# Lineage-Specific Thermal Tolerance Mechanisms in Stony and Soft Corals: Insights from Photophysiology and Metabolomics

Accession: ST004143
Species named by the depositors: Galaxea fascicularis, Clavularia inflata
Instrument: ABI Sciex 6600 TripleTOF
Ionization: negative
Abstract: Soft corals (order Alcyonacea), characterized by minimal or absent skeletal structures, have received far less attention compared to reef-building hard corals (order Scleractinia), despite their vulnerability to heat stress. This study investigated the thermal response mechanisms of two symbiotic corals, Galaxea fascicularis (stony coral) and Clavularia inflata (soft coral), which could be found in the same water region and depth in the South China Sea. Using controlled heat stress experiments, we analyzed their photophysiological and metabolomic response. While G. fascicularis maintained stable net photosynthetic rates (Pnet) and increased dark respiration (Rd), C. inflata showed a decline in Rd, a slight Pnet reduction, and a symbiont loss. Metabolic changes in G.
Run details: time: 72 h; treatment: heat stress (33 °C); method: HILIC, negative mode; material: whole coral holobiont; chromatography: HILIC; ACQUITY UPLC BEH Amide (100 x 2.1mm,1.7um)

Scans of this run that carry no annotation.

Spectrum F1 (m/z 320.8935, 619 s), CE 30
mz_array <- c(236.8951, 302.8750, 302.9128)
intensity_array <- c(100, 57, 85)

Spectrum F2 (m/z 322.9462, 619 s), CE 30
mz_array <- c(59.0129, 265.1447)
intensity_array <- c(94, 100)

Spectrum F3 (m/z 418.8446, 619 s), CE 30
mz_array <- c(59.0141, 382.9223)
intensity_array <- c(100, 59)

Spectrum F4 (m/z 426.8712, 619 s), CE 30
mz_array <- c(59.0132, 364.9063)
intensity_array <- c(100, 83)

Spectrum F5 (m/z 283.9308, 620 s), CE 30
mz_array <- c(43.0041, 61.9900, 75.0107, 198.9515)
intensity_array <- c(16, 79, 21, 100)

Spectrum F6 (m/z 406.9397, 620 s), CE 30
mz_array <- c(59.0138, 60.9922, 61.9896, 265.1392, 388.9138)
intensity_array <- c(73, 14, 58, 39, 100)

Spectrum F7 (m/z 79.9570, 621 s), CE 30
mz_array <- c(61.9893, 79.9567)
intensity_array <- c(100, 96)

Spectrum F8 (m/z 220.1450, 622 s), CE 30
mz_array <- c(108.0225, 135.0695, 148.0527, 149.0611, 204.1147, 205.1237, 220.1457)
intensity_array <- c(6, 4, 25, 67, 5, 100, 68)

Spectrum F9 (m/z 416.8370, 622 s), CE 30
mz_array <- c(59.0139, 59.0206, 61.9863, 119.9477, 121.9418, 274.8731, 316.8947, 336.8564, 340.8687, 362.8589, 380.8351)
intensity_array <- c(68, 14, 3, 27, 27, 27, 22, 30, 22, 100, 16)

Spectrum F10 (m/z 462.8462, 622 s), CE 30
mz_array <- c(43.0014, 59.0127, 116.9280, 258.9142, 319.8840, 320.8401, 343.8937, 363.8925, 400.8316, 426.8493, 444.8452)
intensity_array <- c(6, 11, 3, 18, 23, 21, 27, 71, 29, 6, 100)

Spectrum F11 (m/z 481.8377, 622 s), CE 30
mz_array <- c(61.9877, 318.8925, 336.8981, 362.8963, 380.8365, 387.9277, 396.8492, 396.8646, 396.8954, 401.8451, 419.8361, 445.8368, 463.8427, 463.8790)
intensity_array <- c(16, 82, 12, 100, 38, 26, 39, 65, 26, 26, 40, 90, 28, 57)

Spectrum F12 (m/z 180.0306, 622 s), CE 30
mz_array <- c(45.9970, 59.0127, 59.0186, 61.9923, 79.9560)
intensity_array <- c(12, 20, 20, 34, 100)
